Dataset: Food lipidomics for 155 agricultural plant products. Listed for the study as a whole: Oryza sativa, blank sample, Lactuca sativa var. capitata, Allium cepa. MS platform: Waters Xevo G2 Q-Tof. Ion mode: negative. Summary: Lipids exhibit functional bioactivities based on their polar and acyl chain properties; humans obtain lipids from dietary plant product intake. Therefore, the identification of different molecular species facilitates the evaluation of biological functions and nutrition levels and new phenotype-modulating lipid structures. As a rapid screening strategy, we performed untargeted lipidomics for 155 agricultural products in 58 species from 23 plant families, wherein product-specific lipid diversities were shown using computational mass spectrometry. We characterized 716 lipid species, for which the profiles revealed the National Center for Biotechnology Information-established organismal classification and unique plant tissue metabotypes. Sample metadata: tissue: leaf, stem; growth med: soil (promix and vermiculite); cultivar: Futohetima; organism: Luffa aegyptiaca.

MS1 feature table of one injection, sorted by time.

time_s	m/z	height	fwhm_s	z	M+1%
826	180.925	3.4e2	6	-	-
826	255.823	3.0e2	5	-	-
826	142.882	2.4e2	3	-	-
827	243.900	3.9e2	4	-	-
827	180.841	6.0e2	1	-	-
827	195.811	5.6e2	2	-	-
827	261.895	2.6e2	1	-	-
828	182.921	2.6e2	3	-	-
828	221.845	5.3e2	10	-	-
828	141.869	3.4e2	3	-	-
829	168.884	2.7e2	3	-	-
829	178.979	2.7e2	3	-	-
829	199.806	2.8e2	3	-	-
829	197.810	7.1e2	5	-	-
829	195.813	5.6e2	2	-	-
829	257.820	4.9e2	1	-	-
829	162.843	2.3e2	5	-	-
830	322.719	3.1e2	4	-	-
830	219.847	7.5e2	4	-	-
830	210.950	4.0e2	5	-	-
830	144.878	4.2e2	3	-	-
830	127.870	2.2e2	3	-	-
831	134.866	4.3e2	4	-	-
831	110.039	3.2e2	2	-	-
831	180.928	3.3e2	3	-	-
831	136.864	2.1e2	4	-	-
831	168.886	3.0e2	2	-	-
831	210.946	2.0e2	1	-	-
831	134.039	3.3e2	2	-	-
832	136.052	3.0e2	1	-	-
832	134.033	2.4e2	3	-	-
832	187.862	3.5e2	6	-	-
832	261.890	2.3e2	3	-	-
833	178.979	3.1e2	2	-	-
833	206.972	3.7e2	1	-	-
833	255.825	2.6e2	4	-	-
833	160.843	3.3e2	6	-	-
833	168.891	2.3e2	3	-	-
833	189.857	2.3e2	2	-	-
833	143.865	2.1e2	2	-	-
833	322.718	2.9e2	4	-	-
833	158.977	2.5e2	1	-	-
834	137.008	2.6e2	2	-	-
834	214.880	3.0e2	2	-	-
834	125.874	2.2e2	2	-	-
834	134.867	4.3e2	2	-	-
834	320.717	4.0e2	1	-	-
835	276.741	2.2e2	5	-	-
835	134.036	2.1e2	4	-	-
835	148.050	2.0e2	2	-	-
836	180.839	4.3e2	2	-	-
836	142.884	3.2e2	2	-	-
836	219.848	5.9e2	3	-	-
837	206.976	3.1e2	4	-	-
837	199.804	3.1e2	1	-	-
837	125.871	2.1e2	1	-	-
837	180.925	2.3e2	2	-	-
838	255.820	4.7e2	2	-	-
838	182.920	2.5e2	4	-	-
838	223.835	4.2e2	2	-	-
838	168.888	2.2e2	3	-	-
838	136.863	2.0e2	2	-	-
838	221.846	4.4e2	1	-	-
838	110.037	2.0e2	2	-	-
839	210.953	2.4e2	2	-	-
839	162.837	3.8e2	2	-	-
839	134.866	6.1e2	4	-	-
839	221.848	4.6e2	1	-	-
840	256.959	2.5e2	2	-	-
840	162.842	3.2e2	6	-	-
840	322.711	4.3e2	1	-	-
840	263.894	2.6e2	2	-	-
841	199.808	2.8e2	4	-	-
841	257.827	2.8e2	2	-	-
841	160.842	2.4e2	2	-	-
841	206.974	2.4e2	3	-	-
841	219.846	7.2e2	7	-	-
842	136.055	2.6e2	1	-	-
842	106.041	2.8e2	1	-	-
842	216.876	2.1e2	2	-	-
842	169.838	2.5e2	1	-	-
842	255.825	4.3e2	2	-	-
843	195.810	4.5e2	4	-	-
843	189.858	3.2e2	3	-	-
843	180.917	2.3e2	2	-	-
843	210.952	3.9e2	3	-	-
843	162.843	3.1e2	3	-	-
843	221.843	5.4e2	5	-	-
843	322.717	3.3e2	4	-	-
843	144.880	2.4e2	3	-	-
843	167.882	3.5e2	3	-	-
843	178.979	2.7e2	3	-	-
843	146.966	2.3e2	3	-	-
844	197.811	6.2e2	3	-	-
844	137.010	2.5e2	4	-	-
844	107.025	2.5e2	1	-	-
844	142.879	2.9e2	3	-	-
844	257.821	2.9e2	2	-	-
844	134.035	2.1e2	2	-	-
845	180.923	3.5e2	3	-	-
845	206.969	2.3e2	2	-	-
845	197.806	6.6e2	3	-	-
845	180.842	5.9e2	8	-	-
845	178.975	2.4e2	2	-	-
846	187.862	2.5e2	2	-	-
846	136.052	2.0e2	1	-	-
846	132.868	3.6e2	4	-	-
847	199.804	3.4e2	4	-	-
847	120.058	2.7e2	2	-	-
847	121.039	2.4e2	1	-	-
847	160.842	4.3e2	1	-	-
847	255.825	2.3e2	3	-	-
848	199.808	5.6e2	2	-	-
848	134.865	4.0e2	6	-	-
848	162.841	3.8e2	2	-	-
848	197.811	5.7e2	4	-	-
849	261.890	4.6e2	3	-	-
849	136.047	3.3e2	2	-	-
849	257.818	3.0e2	1	-	-
849	100.933	2.5e2	6	-	-
849	243.902	3.2e2	3	-	-
849	160.843	2.2e2	2	-	-
850	125.870	2.6e2	2	-	-
850	144.881	3.7e2	3	-	-
850	137.012	2.8e2	2	-	-
850	119.026	2.0e2	1	-	-
851	255.825	3.8e2	3	-	-
851	134.871	2.5e2	4	-	-
851	123.056	2.0e2	3	-	-
851	187.864	3.4e2	7	-	-
851	261.895	2.5e2	2	-	-
851	221.842	5.7e2	6	-	-
851	199.807	3.1e2	3	-	-
852	195.811	6.2e2	4	-	-
852	162.840	4.2e2	3	-	-
852	197.809	6.6e2	10	-	-
852	322.715	2.4e2	2	-	-
852	121.039	4.4e2	1	-	-
853	134.033	2.2e2	3	-	-
853	320.715	5.3e2	4	-	-
853	178.976	5.2e2	2	-	-
853	243.902	3.5e2	2	-	-
853	180.923	2.8e2	3	-	-
853	148.051	2.3e2	2	-	-
853	141.867	2.0e2	3	-	-
853	297.873	2.0e2	2	-	-
854	257.821	3.0e2	3	-	-
854	199.801	2.9e2	2	-	-
854	243.898	4.1e2	2	-	-
854	180.839	5.5e2	5	-	-
854	132.867	3.0e2	6	-	-
855	160.840	3.0e2	3	-	-
855	263.895	2.0e2	2	-	-
855	195.808	4.7e2	1	-	-
855	320.719	4.1e2	3	-	-
855	318.714	2.0e2	2	-	-
855	116.028	2.7e2	1	-	-
856	144.883	2.6e2	2	-	-
856	261.893	2.0e2	3	-	-
856	297.869	2.5e2	2	-	-
856	195.813	6.3e2	3	-	-
856	178.978	3.0e2	2	-	-
857	210.949	3.5e2	1	-	-
857	125.874	3.2e2	6	-	-
857	206.976	3.5e2	4	-	-
857	339.916	2.4e2	2	-	-
857	322.715	3.7e2	2	-	-
857	100.933	3.0e2	2	-	-
858	305.939	2.4e2	3	-	-
858	255.821	3.4e2	3	-	-
858	320.717	3.2e2	2	-	-
858	160.843	3.8e2	2	-	-
858	132.871	4.0e2	2	-	-
858	130.040	3.9e2	2	-	-
859	109.044	5.1e2	3	-	-
859	256.954	2.3e2	2	-	-
859	134.866	4.7e2	4	-	-
859	257.813	2.8e2	1	-	-
859	180.842	5.2e2	6	-	-
860	137.010	2.5e2	3	-	-
860	100.933	2.8e2	2	-	-
861	195.812	8.0e2	3	-	-
861	210.951	4.1e2	3	-	-
861	210.947	2.6e2	2	-	-
861	144.881	2.5e2	2	-	-
861	255.823	4.3e2	1	-	-
862	221.843	6.5e2	4	-	-
862	146.968	2.0e2	3	-	-
862	199.804	3.6e2	4	-	-
862	669.458	2.5e2	2	-	-
863	189.859	3.0e2	2	-	-
863	160.839	3.1e2	2	-	-
863	100.931	3.0e2	1	-	-
863	132.866	2.2e2	3	-	-
863	245.892	2.0e2	3	-	-
864	257.817	2.9e2	3	-	-
864	210.954	3.3e2	2	-	-
864	341.045	2.5e2	2	-	-
864	162.838	4.8e2	2	-	-
865	255.820	3.1e2	4	-	-
865	141.868	3.0e2	2	-	-
865	299.003	2.2e2	3	-	-
865	137.013	3.3e2	2	-	-
865	168.887	2.9e2	2	-	-
865	187.860	3.7e2	2	-	-
865	199.808	3.4e2	4	-	-
865	261.886	2.9e2	2	-	-
866	178.975	5.6e2	2	-	-
866	124.050	3.3e2	2	-	-
866	132.871	2.8e2	2	-	-
866	669.456	2.8e2	2	-	-
866	257.815	5.5e2	2	-	-
866	160.845	3.1e2	2	-	-
866	178.980	2.2e2	2	-	-
866	320.715	7.8e2	2	-	-
867	123.055	3.4e2	3	-	-
867	162.839	3.4e2	2	-	-
867	136.054	2.2e2	2	-	-
868	187.865	2.3e2	1	-	-
869	143.869	3.9e2	2	-	-
